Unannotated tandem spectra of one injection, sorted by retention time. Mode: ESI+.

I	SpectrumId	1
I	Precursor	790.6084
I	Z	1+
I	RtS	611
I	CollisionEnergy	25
idx|Mass|abundance [%]
1|86.097|4
2|120.966|6
3|125.000|2
4|164.008|12
5|184.073|100
6|185.076|3
7|186.077|4
8|341.304|2
9|627.534|4
10|649.516|29
11|747.492|8

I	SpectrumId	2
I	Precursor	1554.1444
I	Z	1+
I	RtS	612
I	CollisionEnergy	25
idx|Mass|abundance [%]
1|86.097|3
2|184.073|100
3|185.076|6
4|786.599|14
5|787.603|14

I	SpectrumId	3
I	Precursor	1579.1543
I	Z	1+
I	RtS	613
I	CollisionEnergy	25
idx|Mass|abundance [%]
1|86.097|3
2|184.073|100
3|185.076|5
4|627.534|3
5|786.599|3
6|810.598|2
7|811.603|5
8|812.614|12

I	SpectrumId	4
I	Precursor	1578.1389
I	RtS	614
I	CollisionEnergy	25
idx|Mass|abundance [%]
1|86.097|3
2|184.073|100
3|810.599|22

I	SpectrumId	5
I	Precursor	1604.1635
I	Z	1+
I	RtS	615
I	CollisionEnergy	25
idx|Mass|abundance [%]
1|86.097|3
2|184.073|100
3|836.614|24

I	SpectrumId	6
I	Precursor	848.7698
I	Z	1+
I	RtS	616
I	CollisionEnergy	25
idx|Mass|abundance [%]
1|86.097|5
2|125.000|2
3|184.073|100
4|549.484|2
5|551.502|5
6|575.502|13
7|577.518|2

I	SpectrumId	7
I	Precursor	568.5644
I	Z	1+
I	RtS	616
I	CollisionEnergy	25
idx|Mass|abundance [%]
1|88.076|1
2|142.134|1
3|142.149|1
4|184.073|1
5|283.262|8
6|284.294|18
7|301.244|1
8|302.304|1
9|311.293|14
10|312.325|10
11|568.566|100

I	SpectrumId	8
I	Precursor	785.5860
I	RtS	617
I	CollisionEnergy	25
idx|Mass|abundance [%]
1|86.097|4
2|125.000|2
3|184.073|100
4|185.076|12
5|186.077|2
6|785.583|4

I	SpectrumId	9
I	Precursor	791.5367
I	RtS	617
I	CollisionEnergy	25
idx|Mass|abundance [%]
1|86.097|4
2|95.086|2
3|120.966|12
4|164.008|22
5|184.073|100
6|185.076|13
7|186.077|2
8|341.304|2
9|342.307|2
10|606.553|14
11|628.538|7
12|649.518|4
13|650.519|58
14|748.495|16
15|791.527|18

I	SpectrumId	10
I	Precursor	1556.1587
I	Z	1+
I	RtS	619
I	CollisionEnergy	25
idx|Mass|abundance [%]
1|86.097|3
2|184.073|100
3|812.614|24

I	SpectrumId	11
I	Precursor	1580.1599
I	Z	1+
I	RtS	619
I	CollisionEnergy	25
idx|Mass|abundance [%]
1|86.097|3
2|184.073|100
3|185.076|7
4|812.616|7
5|813.618|8
6|836.615|5
7|837.618|6

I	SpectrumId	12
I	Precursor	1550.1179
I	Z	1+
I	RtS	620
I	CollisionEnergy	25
idx|Mass|abundance [%]
1|81.070|3
2|95.086|4
3|109.101|2
4|184.073|30
5|355.320|3
6|603.533|72
7|627.534|3
8|665.549|100
9|774.598|4
10|806.569|5

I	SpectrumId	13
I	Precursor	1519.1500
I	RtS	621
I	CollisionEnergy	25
idx|Mass|abundance [%]
1|86.097|3
2|184.073|100
3|185.076|6
4|385.273|4
5|603.534|7
6|774.600|14
7|775.603|15

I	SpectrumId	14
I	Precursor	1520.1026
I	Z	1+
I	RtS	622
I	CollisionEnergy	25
idx|Mass|abundance [%]
1|79.055|3
2|81.070|7
3|91.055|4
4|93.070|5
5|95.086|8
6|97.102|3
7|107.086|4
8|109.101|5
9|119.086|3
10|121.101|4
11|184.073|26
12|294.315|4
13|307.299|5
14|341.304|7
15|364.260|4
16|385.273|80
17|386.276|32
18|389.304|12
19|390.307|4
20|392.291|32
21|393.295|10
22|603.534|100
23|604.537|81
24|627.534|14
25|628.537|13
26|635.540|6
27|636.541|5
28|776.560|3

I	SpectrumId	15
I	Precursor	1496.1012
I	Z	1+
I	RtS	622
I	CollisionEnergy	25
idx|Mass|abundance [%]
1|81.070|3
2|95.086|4
3|109.101|2
4|121.101|2
5|184.073|8
6|279.267|3
7|364.260|17
8|389.304|50
9|603.533|100
10|611.538|6
11|752.556|3

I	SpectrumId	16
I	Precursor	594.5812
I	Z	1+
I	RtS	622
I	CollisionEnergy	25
idx|Mass|abundance [%]
1|88.076|2
2|283.262|25
3|338.341|31
4|356.350|1
5|594.581|100

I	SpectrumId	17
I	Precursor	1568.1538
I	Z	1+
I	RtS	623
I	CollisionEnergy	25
idx|Mass|abundance [%]
1|86.097|3
2|184.073|100
3|800.615|2
4|824.614|24

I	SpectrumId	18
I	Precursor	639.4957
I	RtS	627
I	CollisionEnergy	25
idx|Mass|abundance [%]
1|159.866|1
2|159.882|1
3|301.211|2
4|339.288|2
5|357.240|1
6|361.268|1
7|639.494|100

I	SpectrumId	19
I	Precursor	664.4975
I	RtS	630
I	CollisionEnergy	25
idx|Mass|abundance [%]
1|166.116|1
2|301.216|1
3|313.271|2
4|314.276|1
5|351.227|2
6|352.232|2
7|384.143|1
8|407.256|1
9|408.260|1
10|439.203|3
11|440.205|6
12|495.264|13
13|496.268|35
14|551.327|7
15|552.330|32
16|607.389|2
17|608.393|25
18|664.498|100

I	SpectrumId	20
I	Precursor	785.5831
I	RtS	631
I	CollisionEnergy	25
idx|Mass|abundance [%]
1|86.097|5
2|125.000|2
3|184.073|100
4|185.076|15
5|186.077|3
6|355.319|2
7|356.323|4
8|357.326|4
9|642.553|3
10|643.556|3
11|644.559|16
12|785.583|6

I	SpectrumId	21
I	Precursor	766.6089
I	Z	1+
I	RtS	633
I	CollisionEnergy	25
idx|Mass|abundance [%]
1|86.097|4
2|184.073|100
3|625.517|6
4|766.618|3

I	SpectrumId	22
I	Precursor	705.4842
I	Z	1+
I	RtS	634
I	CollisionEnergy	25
idx|Mass|abundance [%]
1|122.162|6
2|149.085|7
3|184.073|100
4|185.076|14
5|186.078|9
6|301.197|12
7|301.239|35
8|424.972|7
9|443.082|6
10|705.477|57

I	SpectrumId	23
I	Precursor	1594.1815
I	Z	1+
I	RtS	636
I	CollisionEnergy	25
idx|Mass|abundance [%]
1|86.097|4
2|184.073|100
3|185.076|7
4|800.614|13
5|801.618|12

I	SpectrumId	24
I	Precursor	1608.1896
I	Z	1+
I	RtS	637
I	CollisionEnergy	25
idx|Mass|abundance [%]
1|86.097|3
2|184.073|100
3|185.076|2
4|838.633|19

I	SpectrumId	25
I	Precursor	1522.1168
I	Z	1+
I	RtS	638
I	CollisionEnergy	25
idx|Mass|abundance [%]
1|81.070|3
2|93.070|2
3|95.086|4
4|109.101|2
5|119.085|2
6|121.101|2
7|184.073|4
8|203.179|3
9|307.298|2
10|341.304|4
11|361.272|29
12|362.277|2
13|392.291|16
14|611.539|4
15|627.534|5
16|628.537|7
17|629.548|100

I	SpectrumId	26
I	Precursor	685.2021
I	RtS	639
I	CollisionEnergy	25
idx|Mass|abundance [%]
1|91.058|16
2|149.045|12
3|167.055|18
4|168.055|5
5|221.084|9
6|223.063|5
7|225.042|22
8|226.043|11
9|239.094|36
10|240.095|19
11|285.009|14
12|286.009|9
13|299.061|19
14|300.062|13
15|339.288|20
16|340.291|19
17|341.016|8
18|342.017|8
19|355.069|42
20|356.069|49
21|359.027|100
22|360.028|96
23|386.276|4
24|418.992|5
25|419.995|9
26|429.087|41
27|430.088|76
28|685.195|6

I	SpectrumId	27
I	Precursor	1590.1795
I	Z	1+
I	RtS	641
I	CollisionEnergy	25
idx|Mass|abundance [%]
1|86.097|4
2|184.073|100
3|808.584|2
4|812.618|3
5|838.632|20

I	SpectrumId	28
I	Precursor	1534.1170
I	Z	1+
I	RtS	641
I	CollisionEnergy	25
idx|Mass|abundance [%]
1|81.070|3
2|91.054|3
3|93.070|2
4|95.086|4
5|105.070|3
6|109.101|2
7|119.086|3
8|121.101|2
9|131.085|2
10|133.101|2
11|184.073|13
12|203.179|6
13|269.226|4
14|307.299|3
15|330.278|2
16|355.320|27
17|361.272|37
18|392.291|19
19|611.539|5
20|641.549|100
21|752.557|2
22|782.568|5

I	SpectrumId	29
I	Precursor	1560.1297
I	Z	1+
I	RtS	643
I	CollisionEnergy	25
idx|Mass|abundance [%]
1|81.070|2
2|86.097|4
3|95.086|3
4|119.085|3
5|146.981|3
6|164.008|3
7|184.073|100
8|185.076|6
9|203.179|2
10|301.231|5
11|341.303|2
12|355.319|11
13|361.273|4
14|387.288|26
15|392.291|8
16|627.536|4
17|629.547|3
18|637.556|4
19|641.549|46
20|649.516|3
21|651.534|7
22|667.567|9
23|772.617|4
24|782.568|3
25|788.619|4
26|789.615|2
27|792.548|3
28|808.581|7

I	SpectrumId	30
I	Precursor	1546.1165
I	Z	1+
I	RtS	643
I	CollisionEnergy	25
idx|Mass|abundance [%]
1|86.097|3
2|184.073|100
3|185.076|8
4|341.304|3
5|361.273|6
6|387.288|6
7|392.292|5
8|623.504|4
9|627.533|10
10|641.552|2
11|651.535|3
12|652.536|3
13|653.548|22
14|762.600|5
15|763.603|7
16|764.608|4
17|784.583|3
18|788.614|3

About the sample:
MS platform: Thermo Q Exactive Plus Orbitrap
Run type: pooled QC
Method: positive mode, reversed phase C18
Sample: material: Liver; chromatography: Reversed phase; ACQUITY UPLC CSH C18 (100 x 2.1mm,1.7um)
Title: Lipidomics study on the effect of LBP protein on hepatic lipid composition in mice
